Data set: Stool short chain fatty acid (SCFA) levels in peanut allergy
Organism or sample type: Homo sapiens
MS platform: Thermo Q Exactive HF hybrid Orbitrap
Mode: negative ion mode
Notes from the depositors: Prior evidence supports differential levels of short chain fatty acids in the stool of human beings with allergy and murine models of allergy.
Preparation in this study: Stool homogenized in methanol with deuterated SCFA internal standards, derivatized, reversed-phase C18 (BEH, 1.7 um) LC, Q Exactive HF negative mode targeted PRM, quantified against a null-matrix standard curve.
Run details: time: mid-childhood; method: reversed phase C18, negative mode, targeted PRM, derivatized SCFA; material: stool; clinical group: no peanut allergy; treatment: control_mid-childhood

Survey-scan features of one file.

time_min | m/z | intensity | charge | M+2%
5.24 | 356.0527 | 5.1e3 | - | -
5.24 | 154.0136 | 4.2e3 | - | -
5.24 | 267.0462 | 4.1e3 | - | -
5.24 | 257.0488 | 3.9e3 | - | -
5.24 | 231.8629 | 3.9e3 | - | -
5.25 | 288.9004 | 1.1e4 | - | -
5.25 | 176.9222 | 6.6e3 | - | -
5.25 | 236.9119 | 6.2e3 | - | -
5.25 | 213.8872 | 5.5e3 | - | -
5.25 | 398.8866 | 5.4e3 | - | -
5.25 | 410.8124 | 5.4e3 | - | -
5.25 | 190.9039 | 5.3e3 | - | -
5.25 | 395.9613 | 5.2e3 | - | -
5.25 | 283.9292 | 4.9e3 | - | -
5.25 | 195.0598 | 4.7e3 | - | -
5.25 | 328.0787 | 4.6e3 | - | -
5.25 | 226.8999 | 4.8e3 | - | -
5.26 | 377.8670 | 7.1e3 | - | -
5.26 | 353.8566 | 4.2e3 | - | -
5.26 | 198.8847 | 3.8e3 | - | -
5.26 | 169.8327 | 8.9e3 | - | -
5.26 | 314.8507 | 7.4e3 | - | -
5.26 | 377.0950 | 6.0e3 | - | -
5.26 | 218.9699 | 5.0e3 | - | -
5.26 | 237.1071 | 4.3e3 | - | -
5.27 | 206.0566 | 2.6e4 | - | -
5.27 | 350.0761 | 1.9e4 | - | -
5.27 | 352.0732 | 6.6e3 | - | -
5.28 | 314.0995 | 1.7e4 | - | -
5.28 | 355.8935 | 6.8e3 | - | -
5.28 | 496.0799 | 4.7e3 | - | -
5.28 | 298.9404 | 4.6e3 | - | -
5.28 | 358.8197 | 4.4e3 | - | -
5.29 | 303.1674 | 5.3e3 | - | -
5.29 | 194.9364 | 4.5e3 | - | -
5.29 | 294.9854 | 4.0e3 | - | -
5.29 | 167.8358 | 9.8e3 | - | -
5.29 | 377.8575 | 5.4e3 | - | -
5.29 | 216.0127 | 4.8e3 | - | -
5.29 | 286.9698 | 4.4e3 | - | -
5.29 | 418.8459 | 3.9e3 | - | -
5.30 | 350.0606 | 7.3e3 | - | -
5.30 | 332.9318 | 7.2e3 | - | -
5.30 | 431.9796 | 5.5e3 | - | -
5.30 | 187.0136 | 4.5e3 | - | -
5.30 | 429.9822 | 1.5e4 | - | -
5.30 | 439.0320 | 1.3e4 | - | -
5.30 | 392.0865 | 1.3e4 | - | -
5.30 | 392.0085 | 1.1e4 | - | -
5.30 | 392.0773 | 1.0e4 | - | -
5.30 | 485.0376 | 8.3e3 | - | -
5.30 | 476.0901 | 6.1e3 | - | -
5.30 | 181.9167 | 5.3e3 | - | -
5.30 | 218.9699 | 4.7e3 | - | -
5.31 | 427.9846 | 1.6e4 | - | -
5.31 | 391.0004 | 1.4e4 | - | -
5.31 | 392.9982 | 1.2e4 | - | -
5.31 | 295.1068 | 1.1e4 | - | -
5.31 | 394.0060 | 7.6e3 | - | -
5.31 | 210.9831 | 6.7e3 | - | -
5.31 | 218.9630 | 5.2e3 | - | -
5.31 | 164.0344 | 4.8e3 | - | -
5.31 | 154.9319 | 4.6e3 | - | -
5.31 | 328.8944 | 4.5e3 | - | -
5.31 | 398.0737 | 9.3e3 | - | -
5.31 | 340.1149 | 7.1e3 | - | -
5.31 | 377.8439 | 6.2e3 | - | -
5.31 | 412.0455 | 5.9e3 | - | -
5.31 | 367.9065 | 4.6e3 | - | -
5.31 | 240.8706 | 4.4e3 | - | -
5.31 | 424.0677 | 4.3e3 | - | -
5.32 | 430.0844 | 1.1e4 | - | -
5.32 | 456.2498 | 1.0e4 | - | -
5.32 | 340.8861 | 4.3e3 | - | -
5.32 | 489.8710 | 3.9e3 | - | -
5.32 | 219.9228 | 1.2e4 | - | -
5.32 | 244.9600 | 7.6e3 | - | -
5.32 | 324.9426 | 4.8e3 | - | -
5.33 | 362.1663 | 1.2e4 | - | -
5.33 | 312.0838 | 8.2e3 | - | -
5.33 | 191.9308 | 5.6e3 | - | -
5.33 | 221.9205 | 5.2e3 | - | -
5.33 | 255.8220 | 4.5e3 | - | -
5.33 | 355.8616 | 4.1e3 | - | -
5.33 | 224.8032 | 4.1e3 | - | -
5.33 | 488.2605 | 5.1e3 | - | -
5.34 | 384.1050 | 1.1e4 | - | -
5.34 | 180.8119 | 5.5e3 | - | -
5.34 | 174.0012 | 5.2e3 | - | -
5.34 | 327.8593 | 4.4e3 | - | -
5.34 | 411.8547 | 6.2e3 | - | -
5.34 | 276.9219 | 5.1e3 | - | -
5.34 | 410.8125 | 4.3e3 | - | -
5.34 | 385.8678 | 4.2e3 | - | -
5.34 | 180.9227 | 7.0e3 | - | -
5.34 | 389.8914 | 5.5e3 | - | -
5.34 | 359.1475 | 5.1e3 | - | -
5.34 | 333.9295 | 4.4e3 | - | -
5.34 | 159.8859 | 4.4e3 | - | -
5.34 | 200.9400 | 4.1e3 | - | -
